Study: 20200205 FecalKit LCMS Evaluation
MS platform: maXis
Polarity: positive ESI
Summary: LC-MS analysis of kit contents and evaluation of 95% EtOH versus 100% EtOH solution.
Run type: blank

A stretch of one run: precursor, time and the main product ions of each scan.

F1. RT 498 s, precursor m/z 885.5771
# mass/charge	Relative intensity
129.0773	123
169.0545	86
186.1039	123
239.2251	95
284.1217	132
335.2838	109
339.1472	109
346.7802	86
352.1158	81
360.2242	86
360.3092	102
380.2583	83
426.2011	81
447.2187	90
457.1792	166
459.2119	104
473.1771	95
475.2098	136
515.2914	86
519.2287	130
520.5067	95
521.2427	97
536.0226	92
537.0585	81
547.2288	800
548.2319	245
549.2319	227
579.2592	136
595.5410	95
606.2496	208
606.8313	92
607.2497	490
608.2593	270
609.2565	116
883.0698	95
885.5639	999

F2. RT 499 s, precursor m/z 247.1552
# mass/charge	Relative intensity
124.0612	999
125.0647	101
148.0627	24
206.1223	54
247.1548	115

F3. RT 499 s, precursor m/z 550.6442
# mass/charge	Relative intensity
83.0166	634
125.0330	594
132.9632	675
137.0363	918
141.9984	567
163.9863	526
164.1379	405
173.1105	500
212.0778	526
226.8759	405
237.0595	688
251.0689	553
254.2053	567
266.0785	446
298.3326	473
299.3374	446
303.1171	500
314.2358	473
337.1410	473
338.2596	418
353.9481	446
363.2388	567
381.1656	432
382.2556	567
390.9031	432
417.4042	526
420.1720	459
433.1280	567
463.2469	473
477.2513	972
516.8132	459
524.2190	486
547.4634	999
547.5150	526
548.0522	877
548.5260	621

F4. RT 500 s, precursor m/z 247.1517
# mass/charge	Relative intensity
107.9416	22
124.0618	999
125.0633	110
148.0599	45
189.0967	21
206.1224	48
247.1512	163

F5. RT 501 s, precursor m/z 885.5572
# mass/charge	Relative intensity
180.8846	88
184.8669	160
186.8785	81
191.0103	101
292.2094	92
334.3198	92
363.8939	83
369.2266	125
389.3384	81
394.7866	79
414.7878	85
417.1338	85
421.1691	101
443.0104	94
447.2001	114
472.4128	94
475.1977	79
509.0214	83
519.2408	221
527.9561	81
545.2267	94
547.2322	751
548.2353	252
564.1475	85
579.2639	180
580.2565	101
607.2496	760
607.4233	81
608.2569	206
694.5536	81
717.7163	94
769.6941	81
828.9936	90
882.5441	81
883.6462	99
885.5618	999

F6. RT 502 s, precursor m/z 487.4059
# mass/charge	Relative intensity
97.0723	177
111.0154	108
112.9339	139
120.0354	97
170.9276	111
179.0898	101
184.8655	108
193.0668	135
202.8398	104
213.0507	90
216.9078	232
227.1309	114
248.1788	118
266.9287	121
272.7719	132
320.0606	142
321.1121	101
325.1504	80
336.0589	125
349.1054	149
367.0350	121
368.9113	90
369.9191	94
372.1463	146
417.3574	128
427.2057	146
429.3675	83
443.8389	132
446.9790	97
449.3185	128
449.3559	94
459.7893	142
485.2637	153
485.2961	90
485.3763	90
487.4105	999

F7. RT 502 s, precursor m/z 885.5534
# mass/charge	Relative intensity
81.8678	85
120.0611	63
141.0743	63
165.0269	78
169.0795	81
201.1476	74
265.0931	68
309.1156	66
319.1387	70
373.0597	74
383.1611	72
454.2050	85
467.2522	72
473.7703	65
485.2262	79
510.2680	98
512.8010	70
520.3112	66
547.2292	550
548.2367	316
549.2429	65
555.0527	89
563.2434	107
563.7329	79
579.2565	103
603.2382	66
606.2526	307
607.2513	534
608.2474	155
609.2650	87
622.4545	89
624.1559	76
717.8185	68
848.9474	68
882.6003	107
885.5596	999

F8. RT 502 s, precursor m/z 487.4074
# mass/charge	Relative intensity
80.9176	104
93.0412	57
121.0007	39
123.0156	84
124.0202	69
181.0603	39
186.0965	57
199.1575	79
215.0137	44
219.9457	72
221.9931	49
222.1027	76
232.0504	96
244.8241	62
265.0889	96
276.2570	74
285.8015	64
298.9696	72
301.1325	131
305.8285	89
313.2657	96
344.7839	59
349.1483	81
370.9571	81
371.0673	74
381.9101	76
395.0558	126
398.2578	64
433.2645	86
452.9731	79
471.2015	59
484.4080	42
485.3890	99
487.4082	999

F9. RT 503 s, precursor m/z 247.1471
# mass/charge	Relative intensity
107.9389	29
124.0613	999
125.0638	113
148.0622	26
165.0915	25
189.0926	24
206.1217	45

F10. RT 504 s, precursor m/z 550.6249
# mass/charge	Relative intensity
80.9138	65
109.0686	44
123.0139	50
123.0596	53
128.9281	34
137.1172	43
142.9170	30
165.9042	34
178.9972	48
184.0770	40
193.0680	45
239.1853	39
253.0943	41
254.8140	37
257.0316	32
272.1090	44
277.1201	33
293.1154	40
295.0974	44
298.3370	132
309.2654	37
343.9897	51
347.1497	40
349.2203	40
354.8325	48
359.1275	41
371.1132	66
407.3075	52
471.2228	33
493.2043	33
504.6536	31
512.9915	32
515.4422	32
547.4790	48
548.4962	44
550.6262	999

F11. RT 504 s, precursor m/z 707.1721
# mass/charge	Relative intensity
133.0602	82
151.1260	85
153.0251	60
171.0776	62
184.8703	90
227.0226	69
240.0803	62
252.8578	59
259.1395	70
319.2155	97
339.2240	59
349.2345	70
355.0685	153
359.0255	62
367.1552	60
371.1735	72
373.0879	65
405.8370	67
420.3483	65
430.0799	77
431.0724	60
435.2633	65
443.2641	75
445.1086	62
489.8443	82
566.5565	111
567.5582	117
581.4969	65
612.9019	77
622.9749	65
624.6047	69
626.0739	92
705.3378	65
705.3996	64
705.6465	136
707.1768	999

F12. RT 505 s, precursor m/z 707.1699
# mass/charge	Relative intensity
87.0161	22
117.0653	25
126.0271	25
131.0451	31
133.0608	24
169.0676	30
184.0535	88
184.8744	61
193.1062	23
224.9329	26
225.0258	59
235.0428	23
265.0066	24
281.0403	23
301.0574	23
304.1503	26
340.3229	31
356.0640	40
358.0592	44
371.0958	33
372.0947	23
375.1027	27
396.2041	24
447.2262	23
494.3103	33
565.5322	24
567.5573	68
618.7898	23
686.5886	26
703.4557	32
704.5070	23
704.6398	28
705.4211	24
705.4601	35
705.6065	45
707.1707	999

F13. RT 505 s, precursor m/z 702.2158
# mass/charge	Relative intensity
117.0727	243
137.0809	250
172.0775	263
179.0487	269
184.0522	999
207.0135	480
225.0214	288
247.1333	263
265.0110	250
266.8485	295
280.8346	275
283.0301	314
284.1846	263
284.9937	243
299.0516	698
306.2780	416
309.1575	333
327.1073	256
341.0038	711
355.0601	723
359.0187	320
360.0116	346
371.0941	679
372.0999	365
416.3188	359
429.0764	371
446.1083	544
448.2400	250
455.9636	237
457.3312	250
485.0013	269
535.7638	295
621.5927	269
655.1343	307
692.2940	263
700.1567	263

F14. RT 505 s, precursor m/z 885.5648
# mass/charge	Relative intensity
123.0132	63
175.1167	90
234.9749	59
249.1373	60
267.1603	79
359.1576	73
413.2853	74
446.1997	109
447.2122	161
453.8064	74
460.2794	98
465.2000	68
473.2039	147
474.2137	76
475.2071	219
510.2540	93
519.2303	97
524.4956	65
547.2321	442
548.2313	332
549.2344	112
551.2300	59
579.2528	100
606.2414	59
606.2750	87
607.2546	620
608.2576	415
709.1700	67
727.2869	63
756.3392	63
761.3976	70
772.5048	70
799.7408	62
858.5786	67
883.6310	68
885.5607	999

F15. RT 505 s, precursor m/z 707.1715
# mass/charge	Relative intensity
111.0897	7
117.0740	9
148.0464	7
181.0596	9
183.1456	8
184.0529	11
185.0838	9
195.0818	11
225.0541	22
266.9855	24
287.1298	8
291.1499	8
299.0724	11
313.8624	7
341.0202	9
342.0138	7
355.0894	9
357.0624	14
371.0931	18
372.0947	14
373.0912	25
389.0699	8
429.0847	8
430.0749	9
431.0849	18
448.1119	20
567.3231	7
610.4337	11
630.9804	8
682.4480	9
703.5806	17
704.5712	8
704.6356	8
705.3754	12
705.4725	8
707.1710	999

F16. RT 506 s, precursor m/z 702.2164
# mass/charge	Relative intensity
149.0201	323
208.9902	185
223.0455	329
224.0470	188
225.0270	358
228.8052	153
235.1202	136
265.0054	167
266.9849	736
281.0403	306
282.0390	188
284.9966	439
285.9968	222
286.9974	211
298.0758	162
299.0522	251
341.0074	243
342.0068	147
355.0649	549
357.0553	165
359.0193	251
360.0068	153
371.0914	999
372.0913	586
372.1477	139
375.0796	162
400.9938	156
417.3152	182
429.0773	497
431.0805	159
445.1119	300
446.1296	141
447.1129	147
660.9887	144
699.3574	147
699.4755	205

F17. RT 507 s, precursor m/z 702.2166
# mass/charge	Relative intensity
149.9315	89
223.0477	371
224.0477	143
225.0311	128
265.0036	109
266.9842	147
267.1978	104
281.0371	224
284.9951	126
297.0695	228
299.0533	136
307.2687	134
311.1377	89
313.1881	104
341.0078	160
355.0569	394
359.1852	107
371.0927	999
372.0902	343
373.0905	89
416.3155	185
425.2512	104
429.0841	253
435.7501	94
443.3280	87
445.1131	581
446.1122	213
447.1118	205
566.3829	119
566.5552	168
607.5056	92
669.1976	94
680.5874	111
699.3187	138
699.7220	187
700.4743	87

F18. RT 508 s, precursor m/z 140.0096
# mass/charge	Relative intensity
80.9195	53
82.9137	39
140.0083	999

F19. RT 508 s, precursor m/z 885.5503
# mass/charge	Relative intensity
80.9158	74
175.1106	74
179.0437	60
203.0130	71
215.0110	60
233.1663	70
233.9014	53
235.1490	57
251.1184	56
309.1117	74
325.8669	55
341.1667	59
367.1224	64
445.2036	71
446.1984	69
447.2164	64
448.2195	70
460.1908	74
473.1851	90
474.2150	78
493.2093	55
547.2308	988
548.2368	307
575.2333	55
579.2635	214
591.2272	55
606.2523	150
607.2529	999
608.2616	328
702.4663	63
784.2675	73
850.0797	71
850.8190	66
858.5371	60
881.6151	62
885.5541	926

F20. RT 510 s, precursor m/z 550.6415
# mass/charge	Relative intensity
80.9169	711
107.9384	651
123.0138	500
123.0561	545
157.0627	514
159.0979	530
181.9273	469
184.8660	620
193.1703	530
197.0600	590
208.0027	711
210.0915	530
225.0572	514
229.1216	666
241.0809	484
242.8308	514
249.0962	514
267.1051	893
279.1073	605
293.1583	923
296.2379	530
298.3362	711
305.1401	545
311.1365	999
337.1847	439
371.2587	484
399.2913	560
413.9807	484
416.4461	514
417.1227	636
442.5071	545
515.4203	560
531.4899	530
535.5615	454
548.5230	500
548.5612	439

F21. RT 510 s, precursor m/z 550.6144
# mass/charge	Relative intensity
80.9169	266
81.0446	168
89.0342	266
109.0370	159
123.0167	252
140.8810	210
162.9766	196
181.0991	205
197.0187	205
223.8657	173
228.9554	159
265.1316	149
281.0891	149
287.2184	224
291.1533	219
293.1319	229
294.3011	149
298.3364	999
298.7479	173
299.3291	182
323.1583	154
355.9507	154
380.9572	149
382.6887	191
383.1107	168
385.1871	182
401.0857	159
409.2502	205
461.7526	149
468.9818	149
493.2737	149
504.8141	205
515.2190	182
529.3403	187
531.4677	243
547.4749	327

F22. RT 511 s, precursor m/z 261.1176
# mass/charge	Relative intensity
128.9344	48
139.0836	48
163.1288	58
163.9437	102
165.1113	68
176.9929	44
184.8721	131
185.0925	62
189.0700	78
203.0338	68
218.0187	52
218.0841	54
261.1157	999

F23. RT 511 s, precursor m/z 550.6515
# mass/charge	Relative intensity
80.9173	999
119.0596	680
136.0890	500
185.8673	416
188.9117	458
191.0582	472
210.1662	528
216.0316	430
223.1074	541
237.0962	472
238.9358	416
241.1226	416
263.1899	486
295.1566	583
296.3222	472
298.3470	611
299.3410	402
335.2079	402
337.1817	472
366.8472	472
384.7224	402
385.2230	430
393.2989	500
395.1670	458
403.9265	416
412.9380	416
427.3221	528
488.7772	416
489.4672	402
499.1585	402
505.1426	430
512.3984	888
532.4884	597
547.3495	528
547.5125	458
548.4962	916

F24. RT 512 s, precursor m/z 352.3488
# mass/charge	Relative intensity
85.0618	127
97.0712	239
107.0594	109
109.0777	99
120.0541	106
123.0128	140
123.0927	174
129.0298	133
131.9341	154
151.1260	116
153.1090	106
158.9378	140
181.0565	174
198.1668	96
213.2030	106
214.0072	120
219.2016	123
222.0859	140
224.9983	92
247.1561	89
247.1902	147
277.1291	99
284.2834	130
284.9026	137
285.8036	106
291.1485	89
292.1066	113
295.1057	116
304.1111	120
309.9402	127
311.2713	89
328.0745	109
350.2043	171
350.3087	109
350.3295	116
352.3516	999

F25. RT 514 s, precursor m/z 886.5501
# mass/charge	Relative intensity
108.0580	43
156.9265	43
163.1235	41
233.9005	44
324.1401	47
348.1668	48
351.1592	45
355.8284	49
367.1575	42
369.7804	43
446.2049	61
447.2027	52
460.1428	44
461.2349	45
474.1992	80
475.2039	51
477.2171	48
511.0811	44
519.2300	142
547.2331	999
548.2311	310
549.2439	73
579.2514	130
606.2530	161
607.2548	573
608.2537	454
609.2650	197
684.2975	46
715.5302	52
817.5654	45
857.5426	45
858.5617	46
864.7591	42
874.6008	55
883.5012	44
884.4182	56

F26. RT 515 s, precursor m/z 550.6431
# mass/charge	Relative intensity
81.0438	232
113.0351	202
138.0412	422
142.9316	208
153.0256	214
181.0274	274
183.9650	208
184.8689	214
192.8866	244
197.0668	238
229.0220	220
237.0905	208
238.0671	214
249.2419	303
272.1104	250
275.1272	220
278.1508	244
282.2602	232
285.8256	214
295.1016	220
298.2659	232
298.3326	999
320.1799	214
323.1345	232
326.2003	202
337.0769	208
339.1953	250
342.7675	208
390.8348	226
396.0939	268
474.4263	226
509.2341	214
512.2008	232
543.3710	220
548.0440	274
548.6091	303

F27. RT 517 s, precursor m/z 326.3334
# mass/charge	Relative intensity
77.0053	53
80.9155	48
82.9149	46
95.0545	69
101.0312	58
102.0628	67
135.0947	60
137.0368	69
158.9384	55
162.0473	69
164.0434	51
169.0670	69
171.0554	67
177.0713	58
179.0427	67
184.8696	153
197.0614	41
225.1014	51
230.8424	67
242.9209	72
251.1021	79
252.0809	62
252.1087	77
255.1013	77
261.8864	45
265.0974	51
267.1154	48
281.7728	70
282.3005	91
286.1301	64
286.8995	45
317.8013	94
324.1410	65
324.2668	67
324.3229	98
326.3332	999

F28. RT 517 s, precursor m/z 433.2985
# mass/charge	Relative intensity
80.9141	185
112.0857	89
126.0001	130
137.0334	99
154.9874	89
164.9620	309
178.9816	200
180.9552	115
193.0587	115
196.9544	108
196.9766	105
207.0394	92
207.1194	172
210.9772	105
220.8974	86
228.9799	111
242.8359	95
249.1280	111
265.0887	134
268.0446	118
283.0966	111
289.1620	108
297.0979	86
309.1173	111
331.1307	95
345.2719	95
369.6597	127
373.2234	89
375.2332	86
376.3247	95
395.2970	111
417.2217	105
430.4053	95
431.2662	86
431.3531	162
433.2930	999

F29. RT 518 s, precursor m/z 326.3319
# mass/charge	Relative intensity
105.0408	58
111.0129	35
123.0124	130
124.9960	39
137.0662	53
156.0807	38
161.1088	39
172.0534	53
175.0933	47
181.0640	53
198.1406	38
209.0682	44
211.0560	41
215.8750	55
220.8461	52
221.1019	49
227.1518	44
241.0357	44
243.1506	53
243.8807	86
253.0859	53
255.1127	89
261.8705	26
265.1184	36
282.3042	38
284.2430	42
308.2381	30
324.3231	41
326.3315	999

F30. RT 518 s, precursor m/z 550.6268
# mass/charge	Relative intensity
96.8889	45
107.9397	35
151.1208	46
153.0098	43
160.9975	42
161.1125	45
173.9879	40
190.9043	34
223.0464	44
223.0795	39
249.1057	35
253.1210	42
261.1078	35
276.0207	35
277.1300	39
282.8174	77
284.9228	41
286.9907	45
291.1163	39
298.3345	298
299.3408	45
321.2336	34
335.1838	62
377.1791	42
377.2923	35
389.1901	38
411.1923	35
414.9611	34
447.2718	36
469.4831	39
473.4224	48
489.3415	39
511.2949	46
547.3098	35
548.6122	59
550.6266	999

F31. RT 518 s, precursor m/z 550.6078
# mass/charge	Relative intensity
79.9911	306
80.9176	731
127.0553	246
145.9355	254
146.9806	298
147.0897	261
151.1240	321
153.0317	418
181.0608	455
193.0274	261
197.0567	403
204.0690	403
205.1046	306
209.0546	298
221.0989	268
235.0841	313
247.2281	283
263.2321	321
295.1110	268
298.3340	999
299.3438	261
321.1072	261
349.1565	298
381.1421	276
381.1898	306
393.2072	328
415.2705	246
437.2302	410
491.2296	268
505.3649	291
509.2472	313
547.2396	276
547.3867	455
547.5143	373
547.5587	298
548.3157	388

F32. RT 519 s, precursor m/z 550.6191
# mass/charge	Relative intensity
80.9188	41
97.0396	29
130.0645	26
134.0826	39
137.0350	32
137.0679	38
137.1040	25
151.0507	26
182.8763	26
184.8732	24
189.0747	23
192.0968	32
218.0725	22
218.9781	31
233.0973	24
252.1074	29
296.3143	26
307.1826	36
313.9590	22
322.1282	23
323.1351	23
351.8755	30
353.1514	22
363.1816	34
383.7928	39
409.1601	24
437.2217	33
449.2087	28
493.2653	25
533.4601	26
533.5363	37
547.4562	31
548.2373	23
548.3134	27
548.6338	57
550.6272	999

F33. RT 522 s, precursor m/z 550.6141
# mass/charge	Relative intensity
81.0382	262
99.0142	254
107.9430	269
109.0772	468
121.0739	293
123.0149	317
137.0312	475
162.9823	317
184.8361	277
192.1636	254
195.0785	277
209.0569	325
214.1143	325
237.0910	269
276.1565	301
281.1413	309
296.3254	333
298.1173	269
298.3342	999
299.3352	753
300.1722	262
372.9652	333
381.1818	277
387.3149	269
399.1101	293
430.9173	317
434.2251	349
447.3008	325
450.9453	325
464.7551	254
481.3991	285
494.2826	388
507.3578	341
512.8387	262
515.4607	254
548.5265	420

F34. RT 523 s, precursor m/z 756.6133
# mass/charge	Relative intensity
107.9389	91
123.0538	85
137.0811	85
147.0918	181
173.1138	91
199.0679	89
221.1229	85
235.1166	83
255.1952	596
265.1298	87
279.2032	89
294.1697	87
313.2617	276
314.2633	93
363.0099	97
372.3731	95
401.2982	81
411.2766	91
417.2026	95
454.2886	117
455.2838	81
489.3120	127
500.2664	85
630.6004	107
676.5638	236
678.5859	139
679.5691	91
694.5773	373
696.6089	155
697.5925	226
698.5937	109
735.9990	81
742.2566	97
753.6972	83
754.5973	628
756.6192	999

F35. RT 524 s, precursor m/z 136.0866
# mass/charge	Relative intensity
94.8701	32
121.0614	74
136.0874	999

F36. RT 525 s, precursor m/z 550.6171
# mass/charge	Relative intensity
80.9174	178
129.0258	196
137.0306	303
165.0678	190
184.8672	268
185.8690	202
189.1021	244
197.0619	184
198.1694	208
207.1194	190
218.9475	256
225.0277	202
256.8396	285
269.1646	238
277.1203	190
293.1189	202
296.2286	178
296.3308	268
297.1344	220
298.3362	999
300.2805	250
305.2646	268
316.9983	214
317.0937	178
323.1031	202
336.3122	214
345.1417	190
371.0872	232
386.9509	214
436.9691	297
443.8213	196
475.3235	196
509.1230	190
515.0733	184
534.5051	208
548.3640	375

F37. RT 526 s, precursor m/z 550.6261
# mass/charge	Relative intensity
107.9380	39
109.0732	20
138.0672	18
148.0399	18
173.0370	19
182.9581	17
190.8834	37
207.1018	18
225.0922	16
239.0306	21
245.1737	19
254.2307	35
263.2331	16
281.2382	17
298.3332	40
317.1953	22
342.7593	19
367.1729	18
380.3304	17
383.8929	22
393.2320	16
403.2020	18
412.3617	16
413.2069	19
417.3606	18
475.1833	19
476.2874	22
485.2915	19
487.3164	16
489.3986	17
496.2791	16
530.3583	16
532.5126	17
535.1107	16
548.4241	20
550.6271	999

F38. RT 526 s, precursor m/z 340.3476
# mass/charge	Relative intensity
81.0379	50
83.0542	94
84.0562	28
95.0562	88
97.0371	31
97.0733	74
100.0486	50
111.0523	30
111.0903	29
114.0639	50
123.0890	32
125.0722	35
128.0850	25
135.0970	66
139.1236	24
142.1006	33
149.1101	24
163.1255	22
181.1386	29
212.1808	32
223.1855	20
226.1995	28
240.2137	47
303.2891	33
304.2949	42
321.3032	284
322.3077	93
323.3122	24
338.1927	23
338.3317	999
340.3454	490

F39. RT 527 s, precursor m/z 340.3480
# mass/charge	Relative intensity
80.9144	27
81.0386	42
83.0541	59
86.0279	28
93.0400	24
95.0561	64
97.0337	40
97.0718	49
99.0882	23
100.0466	35
109.0745	94
111.0529	38
111.0896	70
114.0638	46
121.0737	27
125.0711	23
125.1048	31
128.0837	38
135.0940	25
137.1109	53
139.1263	24
142.0988	30
153.1090	23
163.1235	30
170.1345	23
219.1923	25
225.0597	23
254.2335	54
303.2959	124
304.3010	38
321.3058	206
322.3085	104
323.3127	27
338.1955	32
338.3331	803
340.3470	999

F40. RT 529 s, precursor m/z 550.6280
# mass/charge	Relative intensity
80.9172	24
97.0351	19
109.0748	21
129.0661	19
138.0022	23
177.0658	22
179.0854	29
190.1107	40
223.1125	27
239.0765	19
255.9312	19
287.1932	31
291.0665	24
298.0011	23
298.3327	165
299.3339	61
300.1865	22
301.1372	25
315.1796	25
319.1336	27
321.1222	20
327.1305	27
335.0733	21
371.1021	28
409.1863	24
437.3334	24
448.2315	26
454.3898	31
463.2767	39
472.1100	26
516.9054	24
530.5050	20
547.4080	27
548.4073	34
548.5175	24
550.6266	999
